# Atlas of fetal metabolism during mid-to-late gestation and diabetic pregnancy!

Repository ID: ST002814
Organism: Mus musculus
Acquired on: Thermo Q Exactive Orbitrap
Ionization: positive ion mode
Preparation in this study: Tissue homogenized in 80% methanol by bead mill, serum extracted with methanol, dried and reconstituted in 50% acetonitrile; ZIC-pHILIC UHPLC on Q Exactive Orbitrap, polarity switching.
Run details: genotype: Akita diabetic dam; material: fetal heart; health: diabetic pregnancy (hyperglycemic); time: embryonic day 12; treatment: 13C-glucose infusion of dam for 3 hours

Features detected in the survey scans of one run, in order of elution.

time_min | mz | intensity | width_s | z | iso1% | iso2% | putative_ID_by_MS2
1.54 | 832.5824 | 1.1e6 | 22 | 1 | 50 | - |
1.54 | 780.5524 | 1.0e6 | 19 | 1 | 55 | - |
1.54 | 786.5980 | 9.7e5 | 22 | 1 | 33 | - |
1.54 | 730.5357 | 8.5e5 | 22 | 1 | 65 | - |
1.54 | 399.2495 | 7.4e5 | 19 | - | - | - |
1.54 | 282.1560 | 7.3e5 | 16 | - | - | - |
1.54 | 392.3147 | 6.6e5 | 19 | - | - | - |
1.54 | 416.2270 | 5.8e5 | 14 | - | - | - |
1.54 | 634.4512 | 5.8e5 | 22 | - | - | - |
1.54 | 280.1419 | 5.5e5 | 16 | - | - | - |
1.54 | 556.4042 | 4.9e5 | 25 | - | - | - |
1.54 | 456.3516 | 4.7e5 | 25 | - | - | - |
1.54 | 590.4249 | 4.6e5 | 16 | - | - | - |
1.54 | 484.3832 | 4.3e5 | 16 | - | - | - |
1.54 | 354.3357 | 3.9e5 | 22 | - | - | - |
1.54 | 334.3094 | 3.9e5 | 16 | - | - | - |
1.54 | 585.3736 | 3.9e5 | 14 | - | - | - |
1.54 | 308.2939 | 3.7e5 | 27 | - | - | - |
1.54 | 189.1117 | 3.3e5 | 22 | - | - | - |
1.54 | 355.2836 | 3.2e5 | 19 | - | - | - |
1.54 | 704.5207 | 3.1e5 | 22 | - | - | - |
1.54 | 876.5591 | 3.0e5 | 14 | - | - | - |
1.54 | 392.3359 | 2.9e5 | 22 | - | - | - |
1.54 | 580.5281 | 2.8e5 | 11 | - | - | - |
1.54 | 210.1848 | 2.8e5 | 25 | - | - | - |
1.59 | 282.2781 | 4.0e8 | 27 | 1 | 19 | 2 |
1.59 | 563.5494 | 1.6e8 | 22 | 1 | 40 | 8 |
1.59 | 561.5340 | 7.1e7 | 25 | 1 | 41 | - |
1.59 | 299.3047 | 2.0e7 | 27 | 1 | 18 | 2 | C18H39N2O+
1.59 | 559.5183 | 1.0e7 | 25 | 1 | 37 | - |
1.59 | 284.2938 | 2.3e6 | 25 | 1 | 24 | - |
1.59 | 265.2519 | 2.1e6 | 25 | 1 | 20 | - |
1.59 | 450.3778 | 1.6e6 | 25 | 1 | 29 | - |
1.59 | 245.2257 | 1.5e6 | 25 | - | - | - |
1.59 | 280.2789 | 1.4e6 | 27 | - | - | - |
1.59 | 280.3180 | 1.2e6 | 11 | - | - | - |
1.59 | 286.2367 | 1.2e6 | 16 | - | - | - |
1.59 | 440.3207 | 1.1e6 | 25 | - | - | - |
1.59 | 297.2416 | 1.1e6 | 22 | - | - | - |
1.59 | 280.2757 | 1.1e6 | 22 | - | - | - |
1.59 | 313.2364 | 9.9e5 | 19 | - | - | - |
1.59 | 485.3570 | 9.7e5 | 19 | - | - | - |
1.59 | 500.3778 | 9.6e5 | 22 | - | - | - |
1.59 | 302.2316 | 8.1e5 | 19 | - | - | - |
1.59 | 280.3874 | 8.0e5 | 22 | - | - | - |
1.59 | 352.3199 | 7.8e5 | 19 | - | - | - |
1.59 | 285.2051 | 7.8e5 | 16 | - | - | - |
1.59 | 337.1999 | 7.8e5 | 19 | - | - | - |
1.59 | 70.5688 | 7.4e5 | 27 | - | - | - |
1.59 | 269.2104 | 7.0e5 | 16 | - | - | - |
1.59 | 279.1586 | 6.9e5 | 22 | - | - | - |
1.59 | 362.7580 | 6.4e5 | 25 | - | - | - |
1.59 | 247.2415 | 6.4e5 | 25 | - | - | - |
1.59 | 498.3626 | 6.3e5 | 25 | - | - | - |
1.59 | 558.4199 | 5.9e5 | 19 | - | - | - |
1.59 | 589.5650 | 5.6e5 | 25 | - | - | - |
1.59 | 426.3412 | 5.2e5 | 22 | - | - | - |
1.59 | 300.2524 | 5.2e5 | 25 | - | - | - |
1.59 | 422.3464 | 5.2e5 | 25 | - | - | - |
1.59 | 281.2466 | 5.2e5 | 22 | - | - | - |
1.59 | 599.3885 | 5.0e5 | 22 | 1 | 46 | - |
1.59 | 557.5029 | 4.9e5 | 30 | - | - | - |
1.59 | 280.2835 | 4.8e5 | 19 | - | - | - |
1.59 | 532.3833 | 4.6e5 | 19 | - | - | - |
1.59 | 344.2422 | 4.4e5 | 22 | - | - | - |
1.59 | 754.5365 | 4.3e5 | 19 | - | - | - |
1.59 | 331.2664 | 4.1e5 | 30 | - | - | - |
1.59 | 286.2730 | 4.1e5 | 25 | - | - | - |
1.59 | 347.2894 | 3.9e5 | 33 | - | - | - |
1.59 | 323.3048 | 3.7e5 | 22 | - | - | - |
1.59 | 616.4611 | 3.6e5 | 19 | - | - | - |
1.59 | 376.3411 | 3.4e5 | 28 | - | - | - |
1.59 | 140.8856 | 3.4e5 | 16 | - | - | - |
1.59 | 542.4255 | 3.2e5 | 14 | - | - | - |
1.59 | 672.4868 | 2.9e5 | 16 | - | - | - |
1.63 | 280.2628 | 2.3e8 | 27 | 1 | 20 | 1 |
1.63 | 297.2892 | 2.2e7 | 27 | 1 | 20 | - | C18H37N2O+
1.63 | 537.5340 | 1.8e7 | 22 | 1 | 37 | 8 | C34H69N2O2+
1.63 | 298.2732 | 1.3e7 | 22 | 1 | 22 | - |
1.63 | 263.2363 | 7.5e6 | 27 | 1 | 19 | - | C18H31O+
1.63 | 404.2182 | 6.6e6 | 22 | 1 | 18 | 28 |
1.63 | 387.1919 | 5.8e6 | 25 | 1 | 21 | 10 |
1.63 | 243.1824 | 5.6e6 | 25 | 2 | 32 | - |
1.63 | 535.5184 | 4.2e6 | 22 | 1 | 37 | - |
1.63 | 282.2264 | 3.1e6 | 19 | 1 | 19 | - |
1.63 | 668.4643 | 1.5e6 | 22 | 1 | 39 | - |
1.63 | 390.3203 | 1.2e6 | 25 | - | - | - |
1.63 | 368.2996 | 8.8e5 | 19 | - | - | - |
1.63 | 310.2578 | 7.9e5 | 17 | - | - | - |
1.63 | 295.2735 | 6.6e5 | 19 | - | - | - |
1.63 | 282.3444 | 6.0e5 | 19 | - | - | - |
1.63 | 295.2258 | 5.6e5 | 19 | - | - | - |
1.63 | 398.3101 | 5.4e5 | 19 | - | - | - |
1.63 | 375.3096 | 5.2e5 | 19 | - | - | - |
1.63 | 563.6868 | 5.0e5 | 19 | - | - | - |
1.63 | 368.2632 | 5.0e5 | 19 | - | - | - |
1.63 | 70.0650 | 5.0e5 | 33 | - | - | - |
1.63 | 730.4183 | 4.9e5 | 16 | - | - | - |
1.63 | 400.3047 | 4.5e5 | 27 | - | - | - |
1.63 | 308.2059 | 4.4e5 | 22 | - | - | - |
1.63 | 267.1946 | 4.2e5 | 17 | - | - | - |
1.63 | 83.0850 | 4.1e5 | 25 | - | - | - |
1.63 | 373.2939 | 4.1e5 | 22 | - | - | - |
1.63 | 666.4469 | 3.9e5 | 22 | - | - | - |
1.63 | 261.2206 | 3.7e5 | 19 | - | - | - |
1.63 | 311.2207 | 3.7e5 | 16 | - | - | - |
1.63 | 72.0440 | 3.6e5 | 36 | - | - | - |
1.63 | 272.2215 | 3.4e5 | 14 | - | - | - |
1.63 | 212.2003 | 3.2e5 | 33 | - | - | - |
1.63 | 224.2004 | 3.1e5 | 19 | - | - | - |
1.63 | 133.1008 | 2.9e5 | 30 | - | - | - |
1.63 | 357.2990 | 2.8e5 | 22 | - | - | - |
1.68 | 404.2059 | 5.1e7 | 22 | 1 | 24 | 4 | C22H30NO6+
1.68 | 256.2628 | 1.8e7 | 27 | 1 | 17 | 1 |
1.68 | 296.2575 | 1.5e7 | 25 | 1 | 20 | 2 |
1.68 | 316.3200 | 1.5e7 | 25 | 1 | 20 | - | C19H42NO2+
1.68 | 387.1791 | 1.4e7 | 22 | 1 | 24 | 4 |
1.68 | 316.2837 | 1.3e7 | 22 | 1 | 20 | 2 |
1.68 | 278.2473 | 1.2e7 | 25 | 1 | 20 | 11 |
1.68 | 420.2005 | 3.1e6 | 22 | 1 | 31 | - |
1.68 | 228.2317 | 3.0e6 | 22 | 1 | 13 | - |
1.68 | 509.5027 | 2.5e6 | 25 | 1 | 34 | - |
1.68 | 384.2946 | 2.4e6 | 19 | 1 | 16 | - |
1.68 | 324.2370 | 2.4e6 | 19 | - | - | - |
1.68 | 403.1742 | 2.2e6 | 19 | 1 | 32 | - |
1.68 | 283.1168 | 1.8e6 | 22 | 1 | 21 | - |
1.68 | 282.3263 | 1.8e6 | 11 | 1 | 18 | - |
1.68 | 401.1584 | 1.7e6 | 19 | - | - | - |
1.68 | 442.3364 | 1.5e6 | 22 | 1 | 23 | 28 |
1.68 | 382.2787 | 1.3e6 | 22 | - | - | - |
1.68 | 308.2210 | 1.1e6 | 19 | - | - | - |
1.68 | 280.3104 | 1.1e6 | 14 | - | - | - |
1.68 | 270.2420 | 1.0e6 | 22 | - | - | - |
1.68 | 267.1221 | 9.8e5 | 22 | - | - | - |
1.68 | 340.2685 | 8.8e5 | 19 | - | - | - |
1.68 | 265.2003 | 6.9e5 | 17 | - | - | - |
1.68 | 418.1848 | 6.9e5 | 19 | - | - | - |
1.68 | 282.2138 | 6.5e5 | 33 | - | - | - |
1.68 | 235.1898 | 5.9e5 | 17 | - | - | - |
1.68 | 300.2888 | 5.6e5 | 30 | - | - | - |
1.68 | 282.2525 | 5.6e5 | 25 | - | - | - |
1.68 | 191.1637 | 5.5e5 | 14 | - | - | - |
1.68 | 507.4874 | 5.4e5 | 19 | - | - | - |
1.68 | 511.5192 | 5.4e5 | 27 | - | - | - |
1.68 | 119.0484 | 5.4e5 | 17 | - | - | - |
1.68 | 242.2109 | 5.2e5 | 11 | - | - | - |
1.68 | 184.1692 | 5.0e5 | 33 | - | - | - |
1.68 | 230.1746 | 5.0e5 | 28 | - | - | - |
1.68 | 254.2473 | 4.9e5 | 25 | - | - | - |
1.68 | 255.1585 | 4.3e5 | 19 | - | - | - |
1.68 | 252.2162 | 4.2e5 | 14 | - | - | - |
1.68 | 800.5570 | 4.0e5 | 14 | - | - | - |
1.68 | 279.2313 | 4.0e5 | 25 | - | - | - |
1.68 | 235.1535 | 4.0e5 | 16 | - | - | - |
1.68 | 121.0638 | 3.9e5 | 25 | - | - | - |
1.68 | 213.1479 | 3.9e5 | 25 | - | - | - |
1.68 | 105.0691 | 3.9e5 | 11 | - | - | - |
1.68 | 308.2414 | 3.7e5 | 19 | - | - | - |
1.68 | 280.1991 | 3.6e5 | 27 | - | - | - |
1.68 | 252.1800 | 3.6e5 | 16 | - | - | - |
1.68 | 428.3723 | 3.6e5 | 19 | - | - | - |
1.68 | 280.3261 | 3.6e5 | 25 | - | - | - |
1.68 | 71.0852 | 3.4e5 | 16 | - | - | - |
1.68 | 341.3152 | 3.4e5 | 19 | - | - | - |
1.68 | 561.3856 | 3.4e5 | 16 | - | - | - |
1.68 | 257.1741 | 3.3e5 | 14 | - | - | - |
1.68 | 288.2340 | 3.2e5 | 19 | - | - | - |
1.68 | 305.2577 | 3.1e5 | 22 | - | - | - |
1.68 | 481.3721 | 2.9e5 | 22 | - | - | - |
1.68 | 273.2894 | 2.9e5 | 17 | - | - | - |
1.68 | 239.1637 | 2.9e5 | 28 | - | - | - |
1.68 | 280.2375 | 2.8e5 | 14 | - | - | - |
1.68 | 381.2836 | 2.8e5 | 14 | - | - | - |
1.72 | 288.2888 | 5.0e7 | 25 | 1 | 19 | 2 |
1.72 | 314.2679 | 8.2e6 | 22 | 1 | 19 | - |
1.72 | 294.2419 | 6.0e6 | 22 | 1 | 20 | - |
1.72 | 419.1689 | 5.8e6 | 19 | 1 | 25 | - | C22H27O8+
1.72 | 312.2523 | 3.6e6 | 22 | 1 | 18 | - |
1.72 | 436.1953 | 3.2e6 | 17 | 1 | 23 | - | C22H30NO8+
1.72 | 310.2368 | 2.9e6 | 22 | 1 | 26 | - |
1.72 | 326.2526 | 2.5e6 | 17 | - | - | - |
1.72 | 292.2262 | 2.4e6 | 22 | 1 | 31 | - |
1.72 | 309.2261 | 2.3e6 | 22 | - | - | - |
1.72 | 328.2472 | 2.2e6 | 19 | 1 | 19 | - |
1.72 | 219.1868 | 1.9e6 | 19 | 1 | 17 | - |
1.72 | 200.2005 | 1.6e6 | 22 | - | - | - |
1.72 | 266.1956 | 1.6e6 | 19 | - | - | - |
1.72 | 249.1691 | 1.6e6 | 17 | - | - | - |
1.72 | 207.1587 | 1.1e6 | 16 | - | - | - |
1.72 | 228.1953 | 1.1e6 | 22 | - | - | - |
1.72 | 481.4715 | 1.0e6 | 19 | 1 | 40 | - |
1.72 | 330.3355 | 9.0e5 | 25 | - | - | - |
1.72 | 307.2370 | 8.6e5 | 19 | - | - | - |
1.72 | 426.3566 | 8.6e5 | 19 | - | - | - |
1.72 | 524.3699 | 8.4e5 | 22 | 1 | 41 | - |
1.72 | 224.1851 | 8.1e5 | 14 | - | - | - |
1.72 | 395.2992 | 7.9e5 | 19 | - | - | - |
1.72 | 326.2318 | 7.2e5 | 22 | - | - | - |
1.72 | 198.1848 | 7.0e5 | 30 | - | - | - |
1.72 | 522.3544 | 6.6e5 | 22 | - | - | - |
